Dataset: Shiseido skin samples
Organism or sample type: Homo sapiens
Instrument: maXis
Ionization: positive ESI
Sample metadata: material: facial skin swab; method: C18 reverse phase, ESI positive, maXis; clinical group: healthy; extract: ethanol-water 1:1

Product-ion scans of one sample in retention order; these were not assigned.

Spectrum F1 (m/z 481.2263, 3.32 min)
- Moderate (8 to 33%): 189.043 233.078 251.082 254.075 447.244 449.216 464.880
- Intense (over 33%): 277.096 436.206 458.226

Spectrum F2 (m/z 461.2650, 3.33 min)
- Moderate (8 to 33%): 134.090 166.090 188.105 221.136 232.127 283.176 461.263
- Intense (over 33%): 89.060 133.086 177.113

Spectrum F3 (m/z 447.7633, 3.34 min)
- Faint (up to 8%): 164.103
- Moderate (8 to 33%): 117.090 155.101 221.135 239.149 265.165 283.178
- Intense (over 33%): 89.060 133.086 177.110

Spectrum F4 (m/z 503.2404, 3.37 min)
- Moderate (8 to 33%): 95.008 249.114 251.084 404.156 436.714 469.251 472.252 484.029
- Intense (over 33%): 388.888 480.236

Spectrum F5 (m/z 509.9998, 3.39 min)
- Moderate (8 to 33%): 175.991 249.014 265.162 280.910 292.958 304.784 395.981 458.780 498.475
- Intense (over 33%): 507.493

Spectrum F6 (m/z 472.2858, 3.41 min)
- Moderate (8 to 33%): 116.037 177.030 243.153 278.944 283.175 314.859 358.726
- Intense (over 33%): 89.059 133.084 177.111

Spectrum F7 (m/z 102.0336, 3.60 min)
- Intense (over 33%): 84.959 88.024 90.527 93.528 97.031

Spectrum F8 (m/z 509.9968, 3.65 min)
- Moderate (8 to 33%): 165.052 252.878 331.377 373.925 451.925 480.979 498.492 507.445
- Intense (over 33%): 507.502 508.001

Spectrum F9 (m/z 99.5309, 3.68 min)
- Intense (over 33%): 80.980 88.023 97.011 97.031

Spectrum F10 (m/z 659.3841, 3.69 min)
- Intense (over 33%): 133.081 144.073 171.077 175.095 177.109 254.873 327.202 548.208 595.610 656.357

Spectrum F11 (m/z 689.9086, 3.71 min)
- Moderate (8 to 33%): 89.060 107.072 199.126 243.149 449.799 689.906
- Intense (over 33%): 131.067 133.087 177.111 221.139

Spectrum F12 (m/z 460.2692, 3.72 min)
- Faint (up to 8%): 124.078 328.676 371.231
- Moderate (8 to 33%): 155.098 199.132 221.141 283.189
- Intense (over 33%): 89.060 133.085 177.111

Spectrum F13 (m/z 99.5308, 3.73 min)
- Intense (over 33%): 79.018 87.006 88.023 97.028

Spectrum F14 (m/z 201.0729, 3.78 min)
- Moderate (8 to 33%): 95.086 120.076 137.098 159.966 183.125 193.945 197.129
- Intense (over 33%): 201.074

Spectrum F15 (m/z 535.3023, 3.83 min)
- Moderate (8 to 33%): 90.064 134.088 146.090 155.096 199.123 221.139 327.202
- Intense (over 33%): 89.060 133.085 177.112

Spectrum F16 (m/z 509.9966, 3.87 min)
- Moderate (8 to 33%): 219.124 350.178 437.837 442.479 451.492 498.984 507.995 508.493
- Intense (over 33%): 498.491 507.493

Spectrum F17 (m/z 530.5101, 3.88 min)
- Moderate (8 to 33%): 113.099 161.020 251.084 404.490 465.813 496.834 499.110 510.006 528.283
- Intense (over 33%): 507.497

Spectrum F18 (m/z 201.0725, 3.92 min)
- Faint (up to 8%): 148.175 196.830
- Moderate (8 to 33%): 93.070 114.947 165.003 181.039
- Intense (over 33%): 201.073

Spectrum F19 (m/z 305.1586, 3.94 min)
- Faint (up to 8%): 113.056 199.029 253.032 276.930 288.963 303.036 303.089
- Moderate (8 to 33%): 211.064
- Intense (over 33%): 245.150 305.157

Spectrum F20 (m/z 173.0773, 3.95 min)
- Faint (up to 8%): 159.955 167.959 170.998
- Moderate (8 to 33%): 133.981 149.942
- Intense (over 33%): 173.078

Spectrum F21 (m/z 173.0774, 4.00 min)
- Faint (up to 8%): 96.994 130.036 138.967 149.009
- Moderate (8 to 33%): 133.978 134.984
- Intense (over 33%): 173.080

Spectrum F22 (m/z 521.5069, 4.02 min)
- Moderate (8 to 33%): 168.103 342.679 395.473 498.490 498.988 507.928 508.009 516.032
- Intense (over 33%): 133.085 507.503

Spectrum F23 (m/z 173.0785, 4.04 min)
- Faint (up to 8%): 125.044 142.050 159.195 170.068
- Moderate (8 to 33%): 87.046 162.972 167.824 171.116
- Intense (over 33%): 173.078

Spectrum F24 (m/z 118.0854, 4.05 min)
- Moderate (8 to 33%): 117.960
- Intense (over 33%): 118.037 118.086

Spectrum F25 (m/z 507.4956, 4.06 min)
- Intense (over 33%): 89.063 133.084 133.098 155.098 177.109 188.102 251.079 327.195 498.491 507.495

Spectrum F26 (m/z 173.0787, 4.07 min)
- Moderate (8 to 33%): 127.077 153.967 167.953
- Intense (over 33%): 173.078

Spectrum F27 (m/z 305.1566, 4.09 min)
- Faint (up to 8%): 207.237 233.069
- Moderate (8 to 33%): 171.029 191.053 211.063 221.035 229.043 237.967 287.284
- Intense (over 33%): 305.158

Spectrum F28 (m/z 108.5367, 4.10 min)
- Faint (up to 8%): 99.347
- Moderate (8 to 33%): 90.946
- Intense (over 33%): 90.525 97.510 98.513

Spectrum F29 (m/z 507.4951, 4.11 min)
- Moderate (8 to 33%): 114.090 185.946 219.953 321.918 349.434 395.984 415.871 454.935
- Intense (over 33%): 498.492 507.500

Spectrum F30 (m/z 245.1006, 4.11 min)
- Faint (up to 8%): 225.979
- Moderate (8 to 33%): 127.117 180.945 186.067 226.202 235.090
- Intense (over 33%): 245.098

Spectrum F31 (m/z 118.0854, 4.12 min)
- Moderate (8 to 33%): 114.040
- Intense (over 33%): 118.086

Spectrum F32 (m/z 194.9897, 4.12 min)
- Faint (up to 8%): 119.976
- Moderate (8 to 33%): 89.061 158.966
- Intense (over 33%): 176.981 194.993

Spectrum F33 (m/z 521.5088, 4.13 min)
- Moderate (8 to 33%): 187.093 247.932 287.130 372.107 378.914 494.572
- Intense (over 33%): 250.914 498.495 507.504 507.995

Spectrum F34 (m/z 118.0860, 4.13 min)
- Faint (up to 8%): 79.793
- Intense (over 33%): 118.088

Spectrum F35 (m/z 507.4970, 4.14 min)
- Moderate (8 to 33%): 133.085 246.076 321.930 384.031 408.985 434.360 499.487 501.261
- Intense (over 33%): 498.493 507.502

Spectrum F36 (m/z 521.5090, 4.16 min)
- Moderate (8 to 33%): 147.102 251.129 342.323 484.389 498.493 498.999 505.290 507.996 519.008
- Intense (over 33%): 507.504

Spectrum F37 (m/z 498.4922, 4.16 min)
- Intense (over 33%): 166.086 177.116 233.037 297.035 309.197 340.162 392.469 407.917 429.802 451.489

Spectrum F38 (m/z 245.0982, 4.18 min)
- Moderate (8 to 33%): 191.116 227.927
- Intense (over 33%): 245.099

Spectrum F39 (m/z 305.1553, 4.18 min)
- Faint (up to 8%): 202.117 222.099 294.871
- Moderate (8 to 33%): 109.121 209.072 218.942 285.265 286.275 287.046
- Intense (over 33%): 305.158

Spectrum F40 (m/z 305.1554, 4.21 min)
- Moderate (8 to 33%): 288.929
- Intense (over 33%): 183.098 207.055 209.073 253.080 258.912 285.271 287.118 293.108

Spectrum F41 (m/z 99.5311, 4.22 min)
- Intense (over 33%): 80.992 87.004 88.021 97.030

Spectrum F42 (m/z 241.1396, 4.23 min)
- Moderate (8 to 33%): 191.056 195.923 223.047
- Intense (over 33%): 241.136

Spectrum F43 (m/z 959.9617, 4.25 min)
- Moderate (8 to 33%): 233.073 356.260 419.285 483.770 556.410 594.755 598.702 814.968 957.988
- Intense (over 33%): 959.961

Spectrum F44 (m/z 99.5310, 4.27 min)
- Intense (over 33%): 88.021 91.066 97.029

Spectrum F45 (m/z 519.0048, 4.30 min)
- Moderate (8 to 33%): 348.984 362.927 426.829 462.985 506.204 511.022
- Intense (over 33%): 321.925 498.489 507.499 508.013

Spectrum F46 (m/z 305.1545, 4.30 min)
- Moderate (8 to 33%): 124.094 169.016 195.016 239.940 249.123 251.074 269.923 278.930 290.205
- Intense (over 33%): 305.156

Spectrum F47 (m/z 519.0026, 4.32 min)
- Moderate (8 to 33%): 121.099 319.172 321.931 331.972 377.893 453.962 507.993 516.492
- Intense (over 33%): 498.493 507.497

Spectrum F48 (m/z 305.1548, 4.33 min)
- Intense (over 33%): 153.092 175.142 210.048 211.068 222.926 244.886 251.056 283.185 288.892 303.154

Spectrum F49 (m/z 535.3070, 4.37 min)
- Faint (up to 8%): 272.087 303.174 311.870 321.938 359.874 392.814 456.698 533.299 533.508
- Intense (over 33%): 535.311

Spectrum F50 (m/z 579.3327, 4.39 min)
- Faint (up to 8%): 197.052 256.150 371.188 388.072 412.827 423.284 428.841 446.403 446.864
- Intense (over 33%): 579.335

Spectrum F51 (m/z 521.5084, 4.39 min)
- Moderate (8 to 33%): 171.141 186.988 350.135 372.872 424.961 426.832 481.793 508.001
- Intense (over 33%): 498.495 507.502

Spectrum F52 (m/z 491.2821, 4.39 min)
- Moderate (8 to 33%): 177.114 270.824 364.280 374.937 428.845 435.839 450.865 457.317 489.284
- Intense (over 33%): 491.281

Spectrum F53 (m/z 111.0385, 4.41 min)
- Intense (over 33%): 79.016 82.027 87.006 88.022 97.033

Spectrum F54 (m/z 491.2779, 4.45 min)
- Intense (over 33%): 103.075 117.086 133.084 147.101 163.031 177.117 232.127 246.148 489.262 491.279

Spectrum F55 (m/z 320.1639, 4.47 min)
- Moderate (8 to 33%): 182.029 193.035 200.044 209.054 217.033 219.052 257.115 290.902 308.908
- Intense (over 33%): 320.165

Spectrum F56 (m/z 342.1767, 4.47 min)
- Moderate (8 to 33%): 172.141 249.064 263.080 267.076 285.865 293.085 325.113 329.899 339.898
- Intense (over 33%): 342.181

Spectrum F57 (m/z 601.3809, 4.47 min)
- Moderate (8 to 33%): 90.068 172.143 295.844 325.051 336.356 350.832 473.731 599.767
- Intense (over 33%): 171.137 601.373

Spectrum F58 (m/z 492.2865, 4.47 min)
- Moderate (8 to 33%): 87.046 117.086 217.111 320.165 338.831 350.016 380.028 451.277
- Intense (over 33%): 171.138 492.289

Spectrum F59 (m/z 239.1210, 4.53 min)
- Faint (up to 8%): 133.086 154.056 175.027 207.053 237.069
- Moderate (8 to 33%): 163.026 171.138 176.070 219.054
- Intense (over 33%): 239.121

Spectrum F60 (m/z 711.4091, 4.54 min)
- Faint (up to 8%): 132.011 383.164 491.234 504.979 567.296 584.820 615.317 708.369 708.510
- Intense (over 33%): 711.415

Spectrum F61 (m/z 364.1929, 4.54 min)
- Faint (up to 8%): 151.101 160.060 272.884 342.172 350.782
- Moderate (8 to 33%): 111.078 248.107 337.958 348.904
- Intense (over 33%): 364.191

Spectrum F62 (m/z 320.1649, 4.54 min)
- Intense (over 33%): 162.055 167.069 171.139 189.079 194.041 235.099 237.070 249.058 276.924 289.085

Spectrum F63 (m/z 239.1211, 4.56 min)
- Faint (up to 8%): 171.036 177.065 178.071 201.038 235.045
- Moderate (8 to 33%): 171.137 172.140 219.053
- Intense (over 33%): 176.070 239.122

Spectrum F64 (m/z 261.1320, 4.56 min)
- Faint (up to 8%): 111.080 171.042 178.064 198.082 217.105 237.061 239.121 245.068
- Moderate (8 to 33%): 171.137
- Intense (over 33%): 261.132

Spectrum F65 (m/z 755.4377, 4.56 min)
- Faint (up to 8%): 255.090 517.382 542.233 543.253 579.253 612.338 672.239 708.061 726.750
- Intense (over 33%): 755.439

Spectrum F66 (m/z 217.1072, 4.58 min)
- Faint (up to 8%): 132.045 155.061 163.064 171.138 181.039 193.036 207.051
- Moderate (8 to 33%): 175.029
- Intense (over 33%): 154.057 217.108

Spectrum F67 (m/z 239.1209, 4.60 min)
- Faint (up to 8%): 127.113 145.013 154.044 189.044 193.039 219.052 237.065
- Moderate (8 to 33%): 171.138
- Intense (over 33%): 176.069 239.122

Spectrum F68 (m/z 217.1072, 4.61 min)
- Faint (up to 8%): 153.879 175.037 177.026 181.035 183.134 189.042 205.039
- Moderate (8 to 33%): 154.055 171.138
- Intense (over 33%): 217.105

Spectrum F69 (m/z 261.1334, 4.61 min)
- Faint (up to 8%): 175.028 176.068 189.042 189.079 219.057 233.070 237.059
- Moderate (8 to 33%): 171.139
- Intense (over 33%): 198.085 261.134

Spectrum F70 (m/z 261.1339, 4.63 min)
- Faint (up to 8%): 163.026 167.063 189.077 207.050 219.053 237.066
- Moderate (8 to 33%): 171.138 176.070
- Intense (over 33%): 198.083 261.134

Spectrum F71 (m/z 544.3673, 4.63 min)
- Faint (up to 8%): 133.087
- Moderate (8 to 33%): 172.143 528.347
- Intense (over 33%): 171.138 527.343 544.369

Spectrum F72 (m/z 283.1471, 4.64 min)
- Faint (up to 8%): 189.042 198.084 211.094 219.059 221.101 233.072
- Moderate (8 to 33%): 171.136 220.095 263.079
- Intense (over 33%): 283.149

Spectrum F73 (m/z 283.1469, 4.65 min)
- Faint (up to 8%): 198.081 207.054 219.053 219.081 233.079 281.096
- Moderate (8 to 33%): 171.137 220.096 263.077
- Intense (over 33%): 283.148

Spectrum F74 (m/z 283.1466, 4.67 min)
- Faint (up to 8%): 167.065 172.142 176.069 189.074 207.053 211.089
- Moderate (8 to 33%): 171.138 220.095 263.081
- Intense (over 33%): 283.148

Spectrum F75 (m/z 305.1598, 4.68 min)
- Faint (up to 8%): 172.139 189.041 189.074 207.052 219.051 233.103 263.075
- Moderate (8 to 33%): 171.137 242.110
- Intense (over 33%): 305.161

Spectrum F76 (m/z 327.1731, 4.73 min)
- Faint (up to 8%): 211.089 219.051 233.105 255.118 263.082 264.122 305.164 307.103
- Moderate (8 to 33%): 171.137
- Intense (over 33%): 327.175

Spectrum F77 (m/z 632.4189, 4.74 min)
- Faint (up to 8%): 89.059 177.111 617.399
- Moderate (8 to 33%): 133.086 172.141 616.398
- Intense (over 33%): 171.137 615.393 632.420

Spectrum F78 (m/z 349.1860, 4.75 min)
- Faint (up to 8%): 219.050 233.102 255.116 286.131 289.099 307.106
- Moderate (8 to 33%): 171.137 263.079 277.130
- Intense (over 33%): 349.187

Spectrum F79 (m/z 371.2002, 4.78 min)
- Faint (up to 8%): 127.111 255.118 277.126 307.102 308.148 333.117 351.129
- Moderate (8 to 33%): 171.136 299.144
- Intense (over 33%): 371.198

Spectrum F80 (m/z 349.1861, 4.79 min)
- Faint (up to 8%): 189.042 189.072 211.091 233.072 255.118 277.129 286.131
- Moderate (8 to 33%): 171.138 233.103
- Intense (over 33%): 349.188

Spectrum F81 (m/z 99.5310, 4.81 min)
- Intense (over 33%): 88.022

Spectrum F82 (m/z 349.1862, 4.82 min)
- Faint (up to 8%): 167.062 211.093 263.079 277.093 277.132 283.153
- Moderate (8 to 33%): 171.137 189.078 233.103
- Intense (over 33%): 349.189

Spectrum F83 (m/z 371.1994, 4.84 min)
- Faint (up to 8%): 176.072 180.104 233.110 261.128 331.879
- Moderate (8 to 33%): 171.137 255.114 277.129 299.146
- Intense (over 33%): 371.203

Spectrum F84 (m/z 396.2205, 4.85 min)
- Moderate (8 to 33%): 127.111 133.086 149.022 172.140 177.112 383.246 393.715 394.215
- Intense (over 33%): 171.136 396.222

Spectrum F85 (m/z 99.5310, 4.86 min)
- Intense (over 33%): 79.018 80.995 88.026

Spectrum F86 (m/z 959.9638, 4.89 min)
- Moderate (8 to 33%): 429.290 474.172 499.736 662.776 689.175 704.846 751.363 808.054 949.236
- Intense (over 33%): 959.970

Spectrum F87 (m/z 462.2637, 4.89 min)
- Intense (over 33%): 159.114 171.143 177.113 194.121 297.782 368.888 415.199 444.355 456.235 462.260

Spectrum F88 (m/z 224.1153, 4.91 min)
- Faint (up to 8%): 216.241
- Moderate (8 to 33%): 149.023 162.064 177.067 206.973 207.055 212.924
- Intense (over 33%): 161.066 171.137 224.117

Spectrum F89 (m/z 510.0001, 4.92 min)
- Moderate (8 to 33%): 133.082 186.982 250.915 303.110 395.479 443.936 451.457 498.494
- Intense (over 33%): 507.500 507.997

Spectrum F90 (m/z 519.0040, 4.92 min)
- Moderate (8 to 33%): 95.010 161.115 446.851 451.313 454.937 498.556 499.490
- Intense (over 33%): 498.489 507.502 517.296

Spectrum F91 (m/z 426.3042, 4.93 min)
- Faint (up to 8%): 134.088 298.095 339.904 359.864 405.987
- Moderate (8 to 33%): 368.873 409.283 410.278 426.306
- Intense (over 33%): 171.136

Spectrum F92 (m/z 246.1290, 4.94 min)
- Faint (up to 8%): 100.989 172.139 174.076 199.009
- Moderate (8 to 33%): 110.104 171.140 189.044 207.056 233.072
- Intense (over 33%): 246.131

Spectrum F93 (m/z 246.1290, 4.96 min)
- Moderate (8 to 33%): 99.079 99.986 170.823 171.139 229.180
- Intense (over 33%): 209.079 246.131

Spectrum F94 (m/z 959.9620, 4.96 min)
- Moderate (8 to 33%): 250.915 326.171 455.954 513.802 570.791 607.982 815.142 865.994 941.966
- Intense (over 33%): 959.956

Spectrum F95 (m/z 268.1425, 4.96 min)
- Faint (up to 8%): 160.058 161.061 172.140 183.074 194.911
- Moderate (8 to 33%): 171.138 196.858 205.089 251.082
- Intense (over 33%): 268.144

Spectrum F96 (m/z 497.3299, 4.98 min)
- Moderate (8 to 33%): 182.113 199.164 221.135 232.929 352.875 372.178 460.496 476.837 497.332
- Intense (over 33%): 171.136

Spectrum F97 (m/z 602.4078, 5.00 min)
- Moderate (8 to 33%): 133.089 163.102 172.144 199.168 260.167 514.793 585.381 586.380
- Intense (over 33%): 171.136 602.413

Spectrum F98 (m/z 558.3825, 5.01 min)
- Moderate (8 to 33%): 397.358 410.870 424.479 454.301
- Intense (over 33%): 171.136 185.150 205.145 486.136 525.439 541.358

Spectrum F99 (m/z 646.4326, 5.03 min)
- Moderate (8 to 33%): 212.075 219.117 293.190 354.924 528.100 533.720 643.419
- Intense (over 33%): 134.094 629.423 646.424

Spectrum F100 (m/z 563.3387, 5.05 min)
- Faint (up to 8%): 101.062 199.180 247.082 428.280 474.020 503.393 544.809 549.933
- Moderate (8 to 33%): 561.326
- Intense (over 33%): 563.339

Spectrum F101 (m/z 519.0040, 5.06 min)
- Moderate (8 to 33%): 191.122 199.173 247.933 320.967 395.478 453.801 498.492 508.008 516.499
- Intense (over 33%): 507.499

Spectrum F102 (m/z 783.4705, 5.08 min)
- Faint (up to 8%): 147.109 200.172 310.850 335.206 399.010 501.792 557.045 658.168 659.689
- Intense (over 33%): 783.473

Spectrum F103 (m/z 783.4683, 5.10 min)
- Faint (up to 8%): 418.329 483.224 525.223 561.597 582.284 611.331 667.005 756.487 781.521
- Intense (over 33%): 783.467

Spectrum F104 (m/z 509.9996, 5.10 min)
- Moderate (8 to 33%): 103.076 299.934 368.868 410.775 433.937 481.040 507.998
- Intense (over 33%): 89.061 498.494 507.494

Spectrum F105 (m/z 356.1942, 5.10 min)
- Moderate (8 to 33%): 189.082 230.970 257.074 270.121 308.900 310.912 328.859 332.960 338.890
- Intense (over 33%): 356.197

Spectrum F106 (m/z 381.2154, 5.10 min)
- Moderate (8 to 33%): 163.029 175.131 224.923 344.218 360.866
- Intense (over 33%): 177.114 199.169 235.862 379.192 381.218

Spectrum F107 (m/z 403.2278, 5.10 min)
- Moderate (8 to 33%): 263.149
- Intense (over 33%): 199.167 207.118 249.100 321.374 325.715 386.885 394.843 401.216 403.230

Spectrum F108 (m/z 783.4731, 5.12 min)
- Faint (up to 8%): 97.100 254.032 422.740 434.155 550.291 557.333 584.248 649.411 694.241
- Intense (over 33%): 783.474

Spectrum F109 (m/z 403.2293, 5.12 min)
- Moderate (8 to 33%): 117.092 133.092 143.090 268.974 324.219 363.394 370.883 401.323
- Intense (over 33%): 199.169 401.243

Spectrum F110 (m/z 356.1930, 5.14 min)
- Moderate (8 to 33%): 160.052 182.074 199.169 226.095 245.072 263.076 270.118 272.882 275.079
- Intense (over 33%): 356.192

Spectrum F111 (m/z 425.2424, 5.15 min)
- Moderate (8 to 33%): 96.091 134.079 177.094 199.171 200.171 299.855 317.233 422.732 423.244
- Intense (over 33%): 425.246

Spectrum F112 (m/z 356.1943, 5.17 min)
- Moderate (8 to 33%): 201.043 207.052 213.085 219.057 226.090 270.125 279.886 308.876 337.114
- Intense (over 33%): 356.193

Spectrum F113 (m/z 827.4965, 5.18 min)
- Faint (up to 8%): 199.170 351.386 435.268 437.199 459.177 516.849 620.756 762.151 825.976
- Intense (over 33%): 827.498

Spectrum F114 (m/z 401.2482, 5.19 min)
- Faint (up to 8%): 189.040 199.169 202.107 236.093 248.113 303.168 318.665 323.145 399.216
- Intense (over 33%): 401.251

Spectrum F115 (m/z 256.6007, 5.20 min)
- Moderate (8 to 33%): 90.066 149.034 216.911 227.085 246.099 249.038
- Intense (over 33%): 178.055 236.086 245.088 254.092

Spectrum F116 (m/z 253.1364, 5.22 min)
- Faint (up to 8%): 95.083 145.028 189.040 193.038 208.064
- Moderate (8 to 33%): 176.066 199.173 219.051 234.951
- Intense (over 33%): 253.138

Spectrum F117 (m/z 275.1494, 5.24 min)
- Faint (up to 8%): 154.055 167.065 189.043 219.053 237.062 251.078
- Moderate (8 to 33%): 198.082 199.168 263.080
- Intense (over 33%): 275.150

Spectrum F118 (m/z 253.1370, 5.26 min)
- Faint (up to 8%): 167.062 175.025 193.039 219.055 234.950 237.060
- Moderate (8 to 33%): 154.056 199.168
- Intense (over 33%): 176.070 253.138
